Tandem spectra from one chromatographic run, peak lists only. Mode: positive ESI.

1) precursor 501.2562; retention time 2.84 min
70.067=0.089
120.081=0.209
127.087=0.126
133.062=0.096
136.076=0.161
155.082=0.374
160.109=0.070
174.050=0.067
183.145=0.465
184.147=0.083
199.119=0.087
205.118=0.072
213.082=0.478
217.131=0.300
224.139=0.094
229.133=0.098
230.114=1.000
231.112=0.126
233.120=0.083
234.134=0.106
245.127=0.130
252.134=0.313
253.150=0.109
261.122=0.150
269.164=0.154
285.195=0.091
301.192=0.154
310.157=0.069
326.153=0.070
329.192=0.126
334.148=0.087
337.230=0.317
338.221=0.081
341.113=0.072
371.211=0.080
390.183=0.072

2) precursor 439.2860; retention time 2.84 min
70.065=0.202
86.099=0.049
93.046=0.044
98.061=0.114
127.087=0.056
146.055=0.073
153.086=0.065
160.064=0.053
167.165=0.051
183.150=0.311
211.144=0.083
215.133=0.058
217.129=0.048
222.050=0.044
229.155=0.635
230.150=0.221
244.134=0.049
246.120=0.063
248.084=0.056
258.994=0.056
261.114=0.049
279.160=0.056
284.080=0.053
298.053=0.051
319.681=0.049
323.751=0.046
326.210=1.000
327.212=0.138
331.876=0.053
335.167=0.059
345.672=0.061
358.071=0.059
376.157=0.080
378.224=0.061
394.726=0.046
427.157=0.054

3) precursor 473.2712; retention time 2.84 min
106.044=0.043
120.082=0.060
143.089=0.035
165.054=0.030
170.062=0.037
174.083=0.035
181.966=0.030
182.078=0.031
183.149=0.030
203.115=0.027
211.132=0.037
213.094=0.031
215.077=0.053
215.142=0.064
217.130=0.325
218.138=0.149
229.153=1.000
231.165=0.037
232.106=0.035
236.134=0.036
244.124=0.063
245.127=0.043
247.049=0.132
248.046=0.074
263.135=0.123
283.146=0.027
295.166=0.037
297.129=0.044
326.107=0.028
332.654=0.041
376.216=0.047
419.193=0.026
429.184=0.031
443.201=0.028
455.197=0.028
473.270=0.058

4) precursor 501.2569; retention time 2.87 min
70.065=0.180
120.078=0.145
127.087=0.135
133.060=0.057
136.074=0.236
148.070=0.083
155.077=0.472
156.081=0.070
183.150=0.247
184.078=0.094
184.160=0.055
188.137=0.064
204.136=0.145
213.088=0.212
214.080=0.064
215.143=0.051
217.130=0.096
229.102=0.114
230.113=1.000
231.117=0.283
233.128=0.281
234.136=0.055
240.170=0.140
241.176=0.054
245.130=0.135
252.134=0.129
261.126=0.218
269.168=0.074
301.186=0.109
302.147=0.151
329.185=0.159
337.222=0.326
365.218=0.116
390.175=0.087
399.203=0.063
408.194=0.059

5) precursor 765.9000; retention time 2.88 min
120.077=0.033
127.088=0.087
155.080=0.332
156.089=0.077
183.152=0.070
211.144=0.041
217.129=0.035
229.153=1.000
230.115=0.277
233.127=0.056
240.170=0.063
244.164=0.033
245.125=0.055
252.131=0.085
261.128=0.055
284.147=0.077
302.157=0.161
303.152=0.065
331.168=0.033
337.221=0.132
363.195=0.040
365.220=0.093
366.225=0.048
371.210=0.042
376.223=0.072
390.187=0.041
440.254=0.033
463.709=0.040
513.281=0.053
530.299=0.183
531.299=0.039
532.301=0.033
541.102=0.032
594.325=0.151
595.344=0.036
744.421=0.049

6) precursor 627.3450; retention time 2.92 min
120.101=0.078
127.091=0.208
128.088=0.086
155.077=0.289
156.078=0.084
183.149=0.100
189.138=0.086
217.132=0.222
229.154=1.000
230.149=0.105
241.077=0.108
244.133=0.089
245.130=0.338
246.129=0.127
247.114=0.092
251.141=0.092
253.130=0.122
263.145=0.157
268.205=0.095
270.134=0.132
286.178=0.362
296.120=0.100
332.143=0.084
337.221=0.211
342.211=0.084
359.726=0.086
365.214=0.143
380.273=0.086
383.228=0.870
427.693=0.089
467.726=0.086
481.767=0.100
512.277=0.111
517.277=0.086
562.740=0.089
611.346=0.081

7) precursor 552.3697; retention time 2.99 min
70.058=0.114
133.983=0.051
155.083=0.060
177.107=0.058
183.150=0.344
184.154=0.096
188.074=0.056
188.919=0.062
204.042=0.054
207.086=0.060
211.145=0.399
226.086=0.062
229.151=1.000
230.156=0.150
231.149=0.052
244.123=0.110
250.076=0.079
255.172=0.054
261.122=0.052
262.125=0.069
284.091=0.054
300.159=0.056
308.188=0.114
322.205=0.051
324.223=0.174
333.155=0.052
338.205=0.079
342.221=0.058
358.137=0.077
375.663=0.084
399.209=0.051
416.679=0.058
421.275=0.051
439.301=0.066
482.733=0.077
495.263=0.056

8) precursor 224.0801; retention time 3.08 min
120.052=0.038
125.040=0.024
128.044=0.028
145.071=0.025
151.034=0.033
152.050=0.109
153.054=0.080
162.054=0.030
170.056=0.092
171.061=0.056
179.059=1.000
180.061=0.185
181.075=0.090
182.087=0.036
184.971=0.036
196.073=0.025
197.067=0.115
198.081=0.027
206.131=0.029
207.054=0.449
208.058=0.112
212.059=0.027
222.012=0.030
224.082=0.090

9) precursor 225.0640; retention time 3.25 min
86.994=0.021
119.034=0.030
120.045=0.061
128.051=0.023
130.045=0.033
152.051=0.070
153.043=0.037
154.041=0.021
158.054=0.027
170.061=0.053
171.059=0.049
178.031=0.081
179.060=1.000
180.066=0.099
197.071=0.091
207.053=0.259
208.056=0.055
225.068=0.155

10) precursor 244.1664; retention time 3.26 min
144.043=0.043
156.081=0.062
158.856=0.043
159.072=0.237
160.068=0.075
172.072=0.376
173.084=0.075
174.050=0.067
184.089=0.041
196.913=0.049
212.096=0.043
216.116=0.065
242.162=0.060
244.166=1.000

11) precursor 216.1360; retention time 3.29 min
120.046=0.023
130.065=0.039
140.055=0.019
142.061=0.024
145.047=0.018
159.069=0.591
160.068=0.105
172.075=0.133
173.098=0.012
174.083=0.067
175.069=0.021
184.071=0.020
186.074=0.029
187.057=0.018
209.062=0.016
216.138=1.000

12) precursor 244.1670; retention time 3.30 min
117.054=0.080
130.064=0.143
145.057=0.060
155.087=0.080
158.066=0.077
159.067=0.736
169.082=0.089
184.076=0.129
185.094=0.080
193.068=0.080
201.076=0.086
210.087=0.054
242.171=0.103
244.169=1.000

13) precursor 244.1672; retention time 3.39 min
130.064=0.117
159.067=0.665
160.069=0.086
170.062=0.082
172.077=0.176
173.080=0.042
175.060=0.056
176.082=0.046
177.044=0.071
184.071=0.065
186.086=0.069
189.103=0.065
198.086=0.046
199.065=0.075
200.056=0.077
221.927=0.059
242.150=0.075
244.169=1.000

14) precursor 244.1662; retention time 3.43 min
93.059=0.050
97.979=0.065
130.064=0.052
144.082=0.039
158.059=0.068
159.067=0.576
160.072=0.138
172.073=0.081
175.077=0.047
177.073=0.043
179.055=0.054
184.074=0.117
197.074=0.043
198.086=0.041
199.082=0.052
207.049=0.061
212.107=0.090
216.097=0.043
242.151=0.047
244.169=1.000

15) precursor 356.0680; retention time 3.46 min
129.041=0.042
153.046=0.073
155.079=0.064
179.058=1.000
180.065=0.127
181.078=0.247
197.082=0.042
207.054=0.799
208.055=0.191
219.024=0.322
220.029=0.181
223.020=0.046
224.077=0.050
225.063=0.429
226.064=0.060
237.037=0.473
238.036=0.073
239.022=0.060
253.045=0.446
255.044=0.566
256.051=0.083
262.049=0.237
263.051=0.068
273.054=0.880
274.054=0.212
275.043=0.062
277.055=0.046
278.053=0.054
281.024=0.093
287.031=0.062
291.063=0.056
300.044=0.046
304.158=0.079
317.047=0.100
318.042=0.068
327.062=0.044

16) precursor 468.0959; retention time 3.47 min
168.031=0.039
179.058=0.047
181.077=0.021
207.056=0.297
208.055=0.048
219.020=0.021
225.067=0.096
226.065=0.029
237.036=0.083
244.039=0.040
244.163=0.107
247.047=1.000
248.050=0.048
253.047=0.358
255.044=0.050
262.054=0.080
265.061=0.032
273.055=0.161
274.064=0.032
299.033=0.023
317.049=0.042

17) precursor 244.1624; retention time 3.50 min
92.053=0.068
105.036=0.058
132.049=0.036
144.050=0.064
146.070=0.038
154.068=0.041
159.067=1.000
160.069=0.077
163.925=0.056
169.082=0.040
169.879=0.053
172.073=0.231
173.087=0.049
179.063=0.084
184.077=0.119
185.088=0.071
186.050=0.058
196.073=0.056
197.083=0.033
201.103=0.035
213.100=0.048
242.153=0.229

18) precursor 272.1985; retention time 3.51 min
110.856=0.075
137.824=0.108
153.046=0.053
159.069=0.294
160.060=0.058
168.081=0.064
172.072=0.319
177.149=0.083
184.072=0.302
185.079=0.114
186.086=0.208
207.058=0.114
214.124=0.111
219.021=0.078
239.969=0.069
240.147=0.080
244.134=0.125
255.050=0.072
256.028=0.066
256.164=0.144
270.182=0.734
272.201=1.000

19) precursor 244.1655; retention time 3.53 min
104.052=0.031
130.064=0.047
132.078=0.042
145.057=0.028
146.062=0.042
147.120=0.033
154.065=0.033
158.054=0.024
158.198=0.035
159.068=0.610
160.069=0.109
161.073=0.035
168.072=0.069
170.061=0.039
172.075=0.202
173.079=0.040
174.092=0.028
175.068=0.028
184.076=0.133
185.083=0.097
186.078=0.074
187.049=0.036
187.110=0.048
188.061=0.048
199.092=0.035
202.107=0.032
208.169=0.039
210.096=0.022
212.105=0.028
213.109=0.031
242.151=0.077
244.169=1.000

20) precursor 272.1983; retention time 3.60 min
102.084=0.030
130.064=0.041
159.066=0.261
160.072=0.039
168.078=0.026
172.076=0.144
173.078=0.035
179.080=0.034
184.074=0.307
185.080=0.105
198.099=0.039
224.889=0.048
235.077=0.029
265.892=0.035
270.185=0.464
272.201=1.000

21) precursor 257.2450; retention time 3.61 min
102.091=0.150
103.053=0.142
146.057=0.112
147.065=0.217
154.041=0.125
158.054=0.242
159.066=0.137
160.072=0.129
161.081=0.083
162.062=0.088
172.071=0.262
173.079=0.146
175.061=1.000
176.082=0.117
183.069=0.108
184.068=0.208
186.051=0.208
188.067=0.296
193.103=0.125
198.095=0.292
198.917=0.104
202.080=0.121
214.115=0.104
225.109=0.121
252.937=0.104
253.941=0.133

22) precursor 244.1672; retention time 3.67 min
130.066=0.026
131.069=0.021
144.051=0.017
145.055=0.023
146.063=0.017
158.062=0.045
159.067=0.560
160.068=0.096
161.080=0.023
167.074=0.022
171.202=0.016
172.075=0.187
173.080=0.094
174.052=0.021
175.058=0.068
184.073=0.133
185.085=0.016
186.084=0.055
187.075=0.017
189.071=0.025
198.086=0.040
200.110=0.013
213.100=0.015
242.150=0.066
244.169=1.000

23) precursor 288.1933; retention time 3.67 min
117.054=0.077
143.119=0.047
147.066=0.052
158.054=0.099
159.063=0.267
160.072=0.153
162.059=0.081
168.081=0.067
172.068=0.114
173.084=0.064
175.063=0.286
176.065=0.138
183.060=0.099
184.079=0.126
186.054=0.123
186.857=0.079
188.079=0.074
198.091=0.151
200.065=0.064
202.107=0.096
216.097=0.054
234.013=0.091
268.183=0.059
270.184=1.000
271.195=0.057
272.196=0.079
286.176=0.168
286.287=0.074
288.194=0.407

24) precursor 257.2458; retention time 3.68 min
105.049=0.085
118.063=0.119
146.062=0.119
147.067=0.211
155.071=0.111
159.068=1.000
160.040=0.096
162.053=0.207
171.065=0.119
172.076=0.226
174.057=0.215
175.061=0.907
176.074=0.222
183.069=0.074
184.078=0.296
186.064=0.292
187.097=0.089
188.066=0.333
189.077=0.081
198.091=0.159
200.102=0.096
212.096=0.085
213.109=0.093
227.122=0.130
234.940=0.267
242.156=0.085
252.951=0.133

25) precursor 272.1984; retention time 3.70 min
116.049=0.019
118.063=0.022
146.062=0.025
147.066=0.030
158.065=0.054
159.068=0.379
160.075=0.053
164.931=0.029
168.087=0.045
172.070=0.081
173.082=0.088
174.050=0.019
175.055=0.018
177.039=0.018
184.074=0.247
185.085=0.059
186.088=0.088
188.079=0.017
198.095=0.035
199.029=0.027
230.787=0.017
242.176=0.028
260.916=0.024
270.183=0.443
272.200=1.000

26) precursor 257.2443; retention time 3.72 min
71.033=0.093
105.029=0.062
117.061=0.081
118.077=0.068
120.045=0.096
130.064=0.096
135.077=0.124
144.051=0.090
146.062=0.115
147.068=0.180
158.064=0.146
159.066=0.783
160.078=0.090
162.050=0.177
169.057=0.109
172.080=0.127
173.092=0.099
174.050=0.106
175.062=1.000
176.074=0.146
183.060=0.177
184.073=0.158
186.055=0.220
188.068=0.339
189.076=0.109
198.090=0.093
199.082=0.115
200.128=0.071
202.089=0.078
214.120=0.121
245.820=0.115
252.947=0.106

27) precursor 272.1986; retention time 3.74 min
115.056=0.058
120.045=0.054
131.069=0.039
136.049=0.030
158.062=0.042
159.067=0.443
159.173=0.021
160.070=0.086
168.072=0.031
169.088=0.030
172.074=0.344
173.080=0.037
175.057=0.042
183.054=0.035
184.076=0.440
185.080=0.065
186.089=0.089
198.088=0.043
211.011=0.026
240.176=0.041
254.042=0.027
260.905=0.047
268.699=0.022
270.086=0.041
270.187=0.589
272.202=1.000

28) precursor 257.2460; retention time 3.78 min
104.052=0.059
145.047=0.063
146.056=0.063
147.062=0.057
158.062=0.108
159.068=0.476
160.072=0.047
162.062=0.083
163.909=0.043
172.077=0.183
173.088=0.047
175.064=1.000
176.073=0.116
182.018=0.079
184.078=0.065
185.083=0.051
186.063=0.238
187.101=0.047
188.071=0.242
198.090=0.047
200.101=0.055
202.084=0.085
212.105=0.055
213.118=0.039
214.124=0.031
236.938=0.037
252.940=0.051

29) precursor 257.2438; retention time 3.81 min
103.040=0.049
111.044=0.046
120.045=0.071
130.065=0.082
144.041=0.029
145.078=0.057
146.057=0.102
147.063=0.060
156.042=0.040
157.078=0.057
158.073=0.068
159.067=0.765
161.082=0.040
162.058=0.104
166.079=0.040
172.074=0.392
174.053=0.069
175.062=1.000
176.070=0.097
183.066=0.055
184.075=0.073
185.079=0.086
186.082=0.084
188.070=0.068
189.081=0.036
192.069=0.036
198.086=0.237
198.926=0.035
202.084=0.102
211.086=0.060
213.100=0.042
214.125=0.058
232.174=0.046
234.919=0.060
242.147=0.060
255.162=0.040

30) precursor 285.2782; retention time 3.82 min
103.059=0.063
145.050=0.087
158.054=0.117
159.067=0.347
160.076=0.147
171.077=0.048
172.074=0.176
173.084=0.085
174.050=0.053
175.058=0.111
176.074=0.081
183.064=0.042
184.072=0.190
185.075=0.079
186.063=0.099
187.053=0.061
196.064=0.057
198.089=0.172
199.093=0.135
200.095=0.075
201.076=0.087
225.138=0.065
231.136=0.040
241.225=0.079
242.941=0.042
245.951=0.044
270.185=1.000

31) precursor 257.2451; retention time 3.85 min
116.049=0.043
132.027=0.045
145.885=0.033
146.060=0.191
147.068=0.349
150.166=0.053
156.089=0.032
158.067=0.040
159.068=0.480
162.053=0.199
168.081=0.053
168.991=0.033
169.107=0.059
170.053=0.075
172.077=0.185
173.083=0.099
174.050=0.038
175.064=1.000
176.070=0.033
183.064=0.080
184.077=0.134
185.084=0.065
186.064=0.284
188.074=0.190
189.073=0.048
198.090=0.177
200.101=0.073
201.908=0.033
202.080=0.049
210.087=0.038
212.103=0.072
214.153=0.048
223.935=0.069
234.941=0.038
240.137=0.043
254.948=0.038

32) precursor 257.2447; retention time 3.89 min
116.049=0.102
119.062=0.058
128.066=0.065
130.064=0.094
144.048=0.077
145.047=0.083
146.059=0.325
147.066=0.261
151.143=0.058
156.084=0.089
158.060=0.245
159.066=1.000
160.070=0.080
162.054=0.111
168.114=0.053
170.065=0.056
172.075=0.446
174.054=0.095
175.061=0.959
176.065=0.254
182.095=0.066
183.067=0.240
184.074=0.606
185.078=0.228
186.073=0.114
187.102=0.082
188.071=0.266
189.075=0.061
198.087=0.741
199.096=0.107
210.089=0.061
212.108=0.169
214.124=0.085
216.069=0.058
240.140=0.128
252.946=0.055

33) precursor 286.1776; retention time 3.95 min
73.029=0.089
121.039=0.109
142.084=0.092
145.047=0.099
148.072=0.085
154.068=0.096
156.073=0.096
157.078=0.096
158.060=0.164
159.070=0.468
160.072=0.314
170.070=0.113
172.092=0.048
173.084=0.109
174.849=0.075
175.064=0.266
176.067=0.208
183.069=0.358
184.077=0.201
185.082=0.338
187.049=0.099
198.087=0.485
199.101=0.092
200.078=0.082
202.099=0.082
211.095=0.096
212.105=0.089
240.133=0.096
241.146=0.106
270.191=0.068
284.221=0.116
286.179=1.000

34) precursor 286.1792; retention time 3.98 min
107.090=0.096
117.068=0.103
130.069=0.106
133.055=0.080
143.097=0.132
146.055=0.077
147.058=0.077
156.073=0.064
158.058=0.068
159.066=0.415
160.080=0.071
162.054=0.215
163.062=0.096
167.074=0.077
171.061=0.125
172.074=0.141
173.076=0.164
175.060=0.334
180.080=0.068
181.056=0.103
183.074=0.190
184.077=0.428
185.084=0.074
186.062=0.334
188.072=0.260
196.091=0.074
198.092=0.354
200.072=0.106
224.106=0.084
226.118=0.151
240.232=0.135
268.173=0.090
270.181=0.187
271.198=0.106
284.206=0.209
286.179=1.000

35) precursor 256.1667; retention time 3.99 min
123.123=0.090
129.034=0.104
134.943=0.114
144.036=0.156
147.071=0.090
159.068=0.360
168.082=0.180
172.070=1.000
173.089=0.100
174.050=0.114
175.058=0.403
176.074=0.095
184.074=0.175
185.075=0.303
186.054=0.787
188.066=0.223
199.101=0.100
200.083=0.128
201.067=0.171
202.080=0.109
205.127=0.171
213.053=0.100
214.103=0.199
225.109=0.180
236.124=0.104
254.165=0.109
256.168=0.649

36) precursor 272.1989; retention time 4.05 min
158.058=0.018
159.067=0.436
160.069=0.063
168.081=0.031
172.074=0.210
173.081=0.061
175.060=0.030
183.068=0.015
184.076=0.260
185.081=0.205
186.088=0.069
188.067=0.016
198.090=0.035
199.097=0.020
200.105=0.013
270.182=0.583
272.201=1.000

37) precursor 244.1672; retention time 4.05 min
84.955=0.079
130.050=0.054
158.054=0.097
159.069=0.556
160.072=0.043
172.072=0.275
173.080=0.067
175.063=0.150
184.079=0.049
185.083=0.047
186.053=0.152
190.077=0.086
200.074=0.064
202.080=0.047
244.166=1.000

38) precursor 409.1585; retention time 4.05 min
149.004=0.083
173.008=0.067
213.118=0.052
231.145=0.045
235.165=0.076
284.144=0.057
289.108=0.126
340.101=0.083
394.675=0.076
409.162=1.000

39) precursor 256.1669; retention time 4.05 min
104.045=0.073
105.068=0.092
116.992=0.067
122.100=0.055
130.064=0.069
146.058=0.073
147.065=0.268
156.001=0.044
158.057=0.155
159.068=0.132
160.074=0.143
167.074=0.071
172.073=0.440
173.075=0.061
174.062=0.094
175.062=1.000
184.072=0.382
185.080=0.164
186.055=0.486
187.057=0.042
188.070=0.251
196.073=0.040
200.069=0.073
202.089=0.071
204.069=0.078
216.932=0.052
239.091=0.059
252.947=0.057
256.167=0.382

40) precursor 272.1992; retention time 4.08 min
130.061=0.017
158.058=0.016
159.068=0.504
160.069=0.050
168.080=0.034
172.074=0.238
173.079=0.039
174.085=0.018
175.062=0.028
184.075=0.277
185.082=0.145
186.090=0.080
187.093=0.015
188.072=0.015
198.093=0.031
199.096=0.011
214.118=0.017
270.185=0.511
272.201=1.000

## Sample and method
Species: Pseudomonas aeruginosa
Instrument: microTOF LC
Study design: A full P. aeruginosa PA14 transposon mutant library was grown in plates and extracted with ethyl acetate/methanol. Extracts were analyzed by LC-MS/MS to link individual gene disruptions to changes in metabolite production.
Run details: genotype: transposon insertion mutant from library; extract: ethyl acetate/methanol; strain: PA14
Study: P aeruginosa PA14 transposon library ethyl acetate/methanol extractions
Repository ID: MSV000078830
